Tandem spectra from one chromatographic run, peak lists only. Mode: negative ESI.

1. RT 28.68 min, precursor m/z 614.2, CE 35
[
[291.9,35]
[337.0,24]
[530.1,19]
[539.8,58]
[543.0,33]
[568.0,69]
[568.8,70]
[571.0,63]
[577.7,77]
[581.8,100]
[591.3,23]
[595.6,58]
[605.9,56]
]

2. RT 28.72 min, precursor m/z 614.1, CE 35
[
[474.0,29]
[524.9,11]
[526.9,13]
[556.1,100]
[561.8,36]
[563.7,13]
[567.5,26]
[569.8,8]
[590.8,38]
[595.7,28]
[596.9,10]
[597.9,26]
[600.7,14]
[605.3,13]
]

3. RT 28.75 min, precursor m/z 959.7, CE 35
[
[344.2,72]
[845.4,100]
]

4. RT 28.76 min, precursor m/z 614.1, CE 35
[
[449.4,39]
[495.8,23]
[532.5,42]
[546.4,22]
[567.6,14]
[568.2,19]
[570.0,83]
[570.8,24]
[577.9,25]
[579.0,19]
[587.1,8]
[595.8,100]
]

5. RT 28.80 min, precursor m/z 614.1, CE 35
[
[524.0,12]
[539.9,24]
[551.5,100]
[566.8,20]
[567.8,22]
[569.2,13]
[575.7,39]
[578.1,15]
[591.0,38]
[595.8,9]
[599.0,16]
[604.9,17]
[614.2,61]
]

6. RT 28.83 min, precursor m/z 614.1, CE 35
[
[496.1,100]
[524.0,27]
[569.0,26]
[571.0,9]
[582.8,14]
[593.0,20]
[595.4,42]
[596.8,16]
[599.7,18]
]

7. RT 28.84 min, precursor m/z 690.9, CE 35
[
[369.2,9]
[602.2,32]
[644.8,29]
[646.9,28]
[656.3,100]
[672.5,17]
[673.3,54]
[690.5,15]
]

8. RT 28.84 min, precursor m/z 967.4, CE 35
[
[807.2,100]
[893.7,45]
[944.1,21]
[945.5,17]
[967.7,33]
]

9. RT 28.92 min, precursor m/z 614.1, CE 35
[
[477.6,9]
[541.5,49]
[552.1,9]
[560.8,31]
[567.9,100]
[595.9,50]
[597.0,25]
]

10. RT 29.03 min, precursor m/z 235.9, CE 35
[
[145.9,100]
[148.0,5]
[191.1,6]
[191.9,30]
[217.1,2]
[221.0,8]
]

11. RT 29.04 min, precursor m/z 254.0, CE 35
[
[149.7,4]
[167.8,4]
[207.9,100]
[208.9,4]
[210.2,5]
[216.0,4]
[217.9,23]
[225.0,2]
[225.9,6]
[235.9,25]
[239.2,2]
]

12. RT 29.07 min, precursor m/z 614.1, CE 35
[
[521.4,23]
[523.8,17]
[549.8,65]
[565.8,15]
[569.2,85]
[571.7,28]
[575.8,100]
[591.8,33]
[592.7,34]
[595.8,89]
[613.8,69]
]

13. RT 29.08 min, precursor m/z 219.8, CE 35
[
[89.2,3]
[159.3,5]
[173.0,3]
[175.2,5]
[175.8,4]
[179.2,9]
[201.0,25]
[201.8,100]
[205.0,20]
[219.9,4]
]

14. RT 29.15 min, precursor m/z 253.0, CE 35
[
[207.0,100]
[209.1,2]
]

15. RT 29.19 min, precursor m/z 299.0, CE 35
[
[253.1,100]
[254.9,5]
]

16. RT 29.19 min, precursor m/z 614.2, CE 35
[
[480.2,29]
[496.8,17]
[515.5,13]
[521.9,23]
[551.1,47]
[567.7,11]
[569.7,22]
[570.9,21]
[577.7,18]
[592.1,8]
[596.2,100]
[597.7,27]
[605.1,35]
[605.7,45]
[613.9,15]
]

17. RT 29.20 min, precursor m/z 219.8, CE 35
[
[135.0,2]
[157.1,2]
[172.9,4]
[173.9,14]
[175.1,7]
[176.1,8]
[184.2,3]
[193.0,3]
[201.0,20]
[201.9,100]
[203.3,4]
[204.8,7]
[220.0,9]
]

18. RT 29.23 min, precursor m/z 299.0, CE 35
[
[253.1,100]
[281.2,5]
]

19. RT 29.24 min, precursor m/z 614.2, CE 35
[
[443.3,27]
[467.6,13]
[523.4,20]
[545.5,38]
[565.0,10]
[567.9,100]
[577.9,8]
[590.9,22]
[595.8,72]
[596.6,30]
[605.4,49]
[613.9,70]
]

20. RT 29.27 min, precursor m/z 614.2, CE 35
[
[349.8,71]
[495.6,29]
[538.6,100]
[547.1,85]
[550.1,74]
[565.9,33]
[569.2,39]
[577.9,68]
[593.6,24]
[595.2,56]
]

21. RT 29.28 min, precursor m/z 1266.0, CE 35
[
[1106.2,100]
]

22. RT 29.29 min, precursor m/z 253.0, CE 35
[
[207.0,100]
[209.0,3]
]

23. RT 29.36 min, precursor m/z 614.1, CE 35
[
[525.4,6]
[530.2,12]
[545.7,36]
[551.8,13]
[567.9,78]
[570.1,51]
[570.7,15]
[590.3,80]
[595.6,100]
[600.2,10]
[604.4,61]
[605.5,49]
[613.8,6]
]

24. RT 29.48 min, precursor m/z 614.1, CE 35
[
[466.3,32]
[468.0,36]
[522.2,80]
[567.5,88]
[569.8,59]
[576.9,79]
[590.6,100]
[596.0,77]
[597.0,100]
[605.1,44]
]

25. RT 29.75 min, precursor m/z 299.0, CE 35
[
[253.1,100]
[255.2,3]
[271.2,2]
[281.1,5]
]

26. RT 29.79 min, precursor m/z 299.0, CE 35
[
[253.1,100]
[281.0,4]
]

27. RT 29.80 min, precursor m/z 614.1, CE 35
[
[467.9,24]
[502.1,34]
[517.5,70]
[525.9,20]
[541.0,20]
[564.9,13]
[570.6,22]
[595.8,43]
[596.9,16]
[605.9,100]
[607.5,38]
]

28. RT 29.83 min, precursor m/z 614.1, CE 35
[
[365.8,15]
[414.6,21]
[546.2,17]
[551.9,43]
[567.9,18]
[568.6,35]
[571.0,16]
[591.0,62]
[596.5,47]
[603.7,11]
[605.0,100]
[613.9,69]
]

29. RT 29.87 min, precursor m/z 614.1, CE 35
[
[326.1,23]
[484.1,32]
[506.0,47]
[518.0,43]
[523.7,29]
[541.0,16]
[557.1,29]
[567.8,50]
[569.4,29]
[570.6,26]
[592.5,83]
[596.8,19]
[598.9,46]
[605.2,50]
[613.8,100]
]

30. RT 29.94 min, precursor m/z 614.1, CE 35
[
[372.3,19]
[546.9,22]
[552.9,20]
[555.6,5]
[568.2,32]
[569.0,10]
[570.0,14]
[581.1,100]
[590.5,65]
[596.4,15]
[614.1,7]
]

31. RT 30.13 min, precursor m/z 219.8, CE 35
[
[89.9,4]
[173.1,4]
[175.9,41]
[178.2,10]
[181.9,6]
[192.3,8]
[201.3,50]
[202.0,100]
[204.9,4]
[219.9,14]
]

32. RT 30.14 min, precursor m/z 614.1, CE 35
[
[356.2,72]
[356.9,53]
[501.8,40]
[521.7,11]
[529.9,41]
[530.8,26]
[552.0,22]
[567.0,10]
[567.9,63]
[569.3,54]
[570.1,42]
[578.0,16]
[588.8,15]
[595.7,10]
[600.0,28]
[604.6,100]
]

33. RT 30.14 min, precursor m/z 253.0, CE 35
[
[207.1,100]
[209.0,6]
]

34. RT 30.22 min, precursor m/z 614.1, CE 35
[
[549.5,9]
[567.9,48]
[569.7,10]
[585.1,16]
[595.9,100]
[596.8,14]
[598.2,31]
[604.8,72]
]

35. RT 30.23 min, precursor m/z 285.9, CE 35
[
[227.9,2]
[239.9,100]
[242.0,4]
[258.2,3]
[267.2,4]
[268.0,5]
[270.1,3]
]

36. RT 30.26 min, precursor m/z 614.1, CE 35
[
[523.5,6]
[567.7,100]
[571.1,35]
[575.1,13]
[595.7,31]
[596.6,14]
]

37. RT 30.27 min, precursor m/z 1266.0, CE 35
[
[1105.9,100]
[1221.3,60]
[1229.5,34]
]

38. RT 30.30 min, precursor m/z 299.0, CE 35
[
[253.1,100]
[281.1,3]
]

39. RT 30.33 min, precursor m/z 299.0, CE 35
[
[253.0,100]
[255.2,5]
[281.1,9]
]

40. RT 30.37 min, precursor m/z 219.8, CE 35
[
[117.8,5]
[147.6,6]
[172.9,23]
[174.0,4]
[175.1,5]
[176.0,37]
[177.0,3]
[182.0,7]
[201.3,91]
[202.0,100]
[220.0,9]
]

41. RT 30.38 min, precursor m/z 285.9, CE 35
[
[239.9,100]
[242.0,4]
[249.8,7]
]

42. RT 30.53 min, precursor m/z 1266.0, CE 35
[
[1248.1,100]
]

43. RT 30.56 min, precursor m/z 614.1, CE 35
[
[325.6,21]
[402.2,17]
[472.1,7]
[534.9,34]
[540.7,100]
[553.0,10]
[567.8,16]
[570.0,40]
[582.3,24]
[595.7,54]
[604.9,66]
[605.9,27]
[611.4,24]
]

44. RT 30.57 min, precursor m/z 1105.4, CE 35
[
[1040.1,33]
[1047.6,47]
[1066.3,22]
[1086.0,100]
[1105.6,25]
]

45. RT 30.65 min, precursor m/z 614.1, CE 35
[
[394.0,9]
[410.8,22]
[517.6,77]
[531.1,31]
[533.8,27]
[541.0,17]
[567.8,28]
[570.4,22]
[577.9,26]
[582.4,85]
[596.1,100]
[597.2,22]
[607.1,81]
]

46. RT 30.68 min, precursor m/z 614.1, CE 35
[
[370.2,12]
[523.7,25]
[526.1,20]
[552.4,49]
[560.6,66]
[567.3,67]
[569.9,71]
[584.9,10]
[585.8,39]
[591.1,69]
[595.5,91]
[597.0,100]
[599.1,50]
[606.0,32]
]

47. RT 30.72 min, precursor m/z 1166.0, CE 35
[
[1006.0,28]
[1122.5,100]
[1138.5,62]
]

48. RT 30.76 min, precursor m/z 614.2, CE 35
[
[441.5,13]
[466.8,12]
[468.2,18]
[500.4,39]
[525.8,22]
[568.0,69]
[578.4,7]
[600.0,7]
[605.0,100]
[606.1,16]
]

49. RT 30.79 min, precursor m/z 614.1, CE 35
[
[528.6,17]
[541.7,17]
[566.9,29]
[567.9,100]
[568.8,17]
[577.7,31]
[582.4,13]
[586.2,17]
[595.5,27]
[604.5,41]
]

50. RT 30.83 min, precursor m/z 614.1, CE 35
[
[249.9,15]
[521.9,11]
[525.9,9]
[527.7,21]
[554.8,20]
[568.2,30]
[570.4,100]
[572.7,16]
[595.8,36]
]

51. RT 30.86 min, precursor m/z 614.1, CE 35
[
[382.2,26]
[529.1,24]
[544.1,73]
[567.8,51]
[582.5,37]
[595.7,61]
[596.4,100]
[606.3,37]
]

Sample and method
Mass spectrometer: LTQ-FT (Thermo Fisher Scientific)
Run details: blank or medium control
Data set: LC-MS analysis of parsley
